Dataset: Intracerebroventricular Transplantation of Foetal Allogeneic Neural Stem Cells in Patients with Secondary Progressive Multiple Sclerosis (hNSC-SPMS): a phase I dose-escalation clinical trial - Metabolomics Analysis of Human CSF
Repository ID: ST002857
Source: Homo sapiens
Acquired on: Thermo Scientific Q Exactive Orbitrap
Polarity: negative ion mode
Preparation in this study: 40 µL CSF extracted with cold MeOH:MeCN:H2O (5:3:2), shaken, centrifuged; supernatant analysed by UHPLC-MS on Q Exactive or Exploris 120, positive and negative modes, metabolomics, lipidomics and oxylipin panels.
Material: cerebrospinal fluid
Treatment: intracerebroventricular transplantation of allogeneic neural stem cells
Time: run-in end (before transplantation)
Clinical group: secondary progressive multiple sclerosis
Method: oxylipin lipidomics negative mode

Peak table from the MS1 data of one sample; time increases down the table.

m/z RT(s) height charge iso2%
394.891 65 2.4e4 - -
205.098 65 2.3e4 - -
204.089 65 2.3e4 - -
223.109 65 2.0e4 - -
188.986 65 8.9e4 - -
180.899 65 6.1e4 - -
240.064 65 4.8e4 - -
121.059 65 2.6e4 - -
175.014 66 7.9e4 - -
200.949 66 4.1e4 - -
184.097 66 2.9e4 - -
187.133 66 2.0e4 - -
185.042 66 9.2e4 - -
229.069 66 5.8e4 - -
177.011 66 2.6e4 - -
247.014 66 2.6e4 - -
596.011 66 2.2e4 - -
397.889 66 4.0e4 - -
383.977 66 2.1e4 - -
183.067 67 2.3e4 - -
179.071 67 2.3e4 - -
201.113 67 2.0e4 - -
172.051 67 2.1e4 - -
303.084 67 2.0e4 - -
188.092 68 3.1e4 - -
260.116 68 2.3e4 - -
260.916 68 2.4e4 - -
263.104 68 1.7e5 1 -
237.099 68 2.4e4 - -
177.040 68 2.1e4 - -
125.096 69 2.7e4 - -
217.073 69 2.0e4 - -
187.097 69 1.9e5 - -
131.035 69 1.1e5 - -
209.079 69 4.6e4 - -
137.046 69 2.4e4 - -
108.055 69 2.3e4 - -
228.089 69 2.3e4 - -
200.094 69 2.2e4 - -
151.061 69 2.5e4 - -
151.070 69 2.4e4 - -
218.104 70 2.3e4 - -
244.998 70 4.0e4 - -
241.119 70 3.9e4 - -
251.013 70 2.6e4 - -
149.035 70 2.5e4 - -
275.152 70 2.4e4 - -
177.103 70 2.2e4 - -
195.077 71 3.2e4 - -
285.065 71 2.1e4 - -
242.105 71 2.0e4 - -
212.002 71 3.0e5 1 -
168.113 71 4.9e4 - -
191.057 71 2.7e4 - -
297.901 71 3.2e4 - -
210.124 71 3.0e4 - -
190.073 71 2.5e4 - -
171.946 71 2.4e4 - -
160.087 71 2.2e4 - -
137.891 71 2.0e4 - -
213.078 72 2.8e4 - -
226.966 72 2.5e4 - -
229.144 72 2.3e4 - -
335.961 72 2.1e4 - -
180.114 72 2.1e4 - -
125.899 72 2.2e4 - -
238.120 72 2.1e4 - -
258.916 73 2.3e4 - -
273.136 73 2.1e4 - -
225.007 73 1.7e5 - -
114.935 73 4.2e4 - -
226.007 73 2.4e4 - -
104.042 73 2.1e4 - -
197.043 73 1.0e5 - -
181.061 73 2.1e4 - -
187.014 74 6.2e4 - -
241.069 74 4.6e4 - -
341.908 74 2.8e4 - -
144.045 74 2.0e4 - -
194.924 74 3.3e4 - -
186.865 74 2.1e4 - -
178.050 75 3.8e4 - -
122.071 75 3.0e4 - -
259.014 75 2.9e4 - -
274.132 75 2.4e4 - -
256.121 75 2.1e4 - -
116.034 75 2.0e4 - -
396.891 75 2.1e4 - -
187.133 75 2.2e4 - -
150.982 76 3.7e4 - -
231.931 76 3.1e4 - -
365.888 76 2.6e4 - -
154.098 77 3.9e4 - -
198.936 77 2.6e4 - -
164.956 77 5.3e4 - -
169.086 77 2.3e4 - -
180.923 78 2.4e4 - -
271.228 78 2.2e4 - -
250.156 78 2.1e4 - -
213.113 78 2.1e4 - -
256.130 78 2.0e4 - -
229.874 78 2.1e4 - -
131.070 79 9.7e4 - -
153.102 79 7.2e4 - -
182.082 79 3.6e4 - -
168.066 79 2.6e4 - -
242.055 79 2.5e4 - -
310.931 79 2.6e4 - -
326.904 79 2.3e4 - -
264.136 79 2.1e4 - -
261.914 79 4.7e4 - -
192.114 79 3.9e4 - -
156.077 79 2.0e4 - -
155.071 80 2.0e4 - -
186.113 80 1.4e5 - -
387.098 80 2.6e4 - -
141.055 80 2.2e4 - -
102.947 81 5.7e4 - -
187.941 81 2.4e4 - -
266.151 81 2.2e4 - -
146.938 81 1.7e5 - -
181.897 81 3.4e4 - -
249.978 81 3.1e4 - -
132.066 81 2.7e4 - -
152.904 81 2.5e4 - -
661.998 81 2.0e4 - -
112.039 82 6.2e4 - -
152.978 82 5.6e4 - -
144.958 82 4.2e4 - -
205.839 82 2.1e4 - -
189.008 82 3.7e4 - -
339.920 82 3.7e4 - -
114.074 82 2.3e4 - -
587.979 82 2.2e4 - -
179.936 83 7.4e4 - -
303.989 83 4.4e4 - -
209.129 83 3.1e4 - -
152.071 83 2.8e4 - -
596.011 83 2.4e4 - -
207.836 83 2.2e4 - -
231.968 83 2.2e4 - -
134.987 83 2.1e4 - -
131.035 83 8.4e4 - -
150.055 83 2.9e4 - -
176.998 83 2.2e4 - -
229.144 83 2.1e4 - -
178.977 83 1.7e5 - -
585.982 83 2.7e4 - -
123.945 83 2.4e4 - -
235.926 84 1.3e5 - -
192.928 84 8.3e4 - -
206.972 84 4.7e4 - -
136.893 84 4.3e4 - -
125.891 84 2.2e4 - -
286.970 84 2.0e4 - -
182.921 84 2.0e4 - -
127.087 84 2.2e5 - -
233.947 84 3.4e4 - -
309.857 84 2.1e4 - -
110.060 84 2.0e4 - -
190.928 85 1.3e5 - -
248.141 85 3.2e4 - -
140.082 85 3.0e4 - -
281.950 85 2.5e4 - -
257.914 85 2.3e4 - -
174.077 85 2.1e4 - -
584.139 85 2.1e4 - -
253.955 85 6.1e4 - -
207.931 85 1.4e5 - -
107.060 86 2.1e4 - -
144.045 86 2.1e4 - -
143.045 86 9.4e4 - -
213.124 86 2.3e4 - -
185.042 86 2.0e4 - -
140.071 87 1.2e5 - -
207.114 87 3.1e4 - -
255.135 87 3.3e4 - -
146.024 87 3.9e4 - -
156.998 87 2.2e4 - -
237.124 87 2.1e4 - -
188.949 88 3.9e4 - -
326.904 88 2.0e4 - -
154.086 88 5.7e4 - -
291.885 88 3.4e4 - -
118.965 88 2.4e4 - -
266.151 88 2.0e4 - -
234.125 89 3.7e4 - -
155.902 89 2.5e4 - -
302.922 89 2.2e4 - -
302.996 89 4.9e4 - -
293.882 89 2.2e4 - -
447.918 89 2.0e4 - -
411.959 89 1.5e5 1 -
167.019 89 1.0e5 - -
151.087 89 5.6e4 - -
403.972 89 3.5e4 - -
139.087 89 2.9e4 - -
214.025 89 2.3e4 - -
150.988 89 2.0e4 - -
312.951 90 1.4e5 1 -
